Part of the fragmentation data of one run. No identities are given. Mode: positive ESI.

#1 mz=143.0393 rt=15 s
56.9654  4 / 79.0181  12 / 84.9599  100 / 88.0233  7 / 97.0075  7 / 102.9701  18 / 120.0232  34 / 120.9804  6

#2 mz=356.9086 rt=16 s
80.9480  11 / 82.9451  13 / 90.9767  100 / 199.9912  5 / 220.9340  44 / 288.9203  48

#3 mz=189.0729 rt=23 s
56.0251  2 / 57.0703  4 / 84.9599  12 / 88.9527  16 / 96.0555  2 / 102.9702  2 / 106.9628  4 / 121.9498  3 / 125.0025  4 / 126.9550  8 / 129.9792  3 / 143.9961  3 / 144.9658  6 / 147.9890  3 / 158.9896  10 / 170.9898  3 / 174.9843  23 / 189.0728  100

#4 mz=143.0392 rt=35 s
56.9654  6 / 70.0129  4 / 79.0182  27 / 84.9599  100 / 88.0233  16 / 97.0076  5 / 102.9702  18 / 120.0233  28 / 120.9805  5

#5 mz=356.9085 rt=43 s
90.9767  100 / 220.9334  41 / 288.9216  42 / 301.3239  6 / 320.8581  7 / 338.8690  7

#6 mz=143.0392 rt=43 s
56.9654  10 / 70.0130  9 / 79.0181  61 / 84.9599  100 / 88.0233  34 / 97.0076  7 / 102.9701  17 / 120.0233  33 / 120.9804  5

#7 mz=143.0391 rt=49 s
56.9654  14 / 70.0130  14 / 79.0181  95 / 84.9599  100 / 88.0233  50 / 97.0075  8 / 102.9701  17 / 120.0233  40 / 120.9804  5

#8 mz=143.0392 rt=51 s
56.9654  15 / 70.0130  16 / 78.9973  3 / 79.0181  100 / 84.9599  94 / 88.0233  52 / 97.0076  8 / 102.9701  16 / 120.0232  41 / 120.9804  5

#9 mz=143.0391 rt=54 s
56.9654  15 / 70.0130  16 / 79.0182  100 / 84.9599  79 / 88.0233  53 / 97.0076  7 / 102.9702  13 / 120.0233  36 / 120.9805  4

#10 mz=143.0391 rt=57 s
56.9654  14 / 70.0129  16 / 79.0181  100 / 84.9599  71 / 88.0232  55 / 97.0075  7 / 102.9701  12 / 120.0232  33 / 120.9804  4

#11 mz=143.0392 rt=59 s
56.9654  13 / 70.0130  15 / 79.0181  100 / 84.9599  60 / 88.0233  51 / 97.0075  5 / 102.9701  11 / 120.0232  28

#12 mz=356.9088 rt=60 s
90.9767  100 / 220.9341  41 / 248.9445  4 / 288.9216  48 / 315.8834  5 / 320.8579  6 / 328.8918  7

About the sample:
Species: Homo sapiens
Study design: Extracts of sunitinib-resistant clear cell renal cell carcinoma cells (Caki-1-SR) were treated with single drugs or an optimized four-drug combination, and compared with untreated control cells. Lipid and drug metabolites were profiled by LC-HRMS/MS in positive mode to understand the mechanism of the combination.
Method: positive mode LC-MS, Q Exactive
Treatment: optimized drug combination (Rapta-C, erlotinib, metformin, parthenolide)
Material: cancer cell extract
Title: Identification of a high-order synergistic combination of repurposed drugs to treat sunitinib-resistant renal cell carcinoma
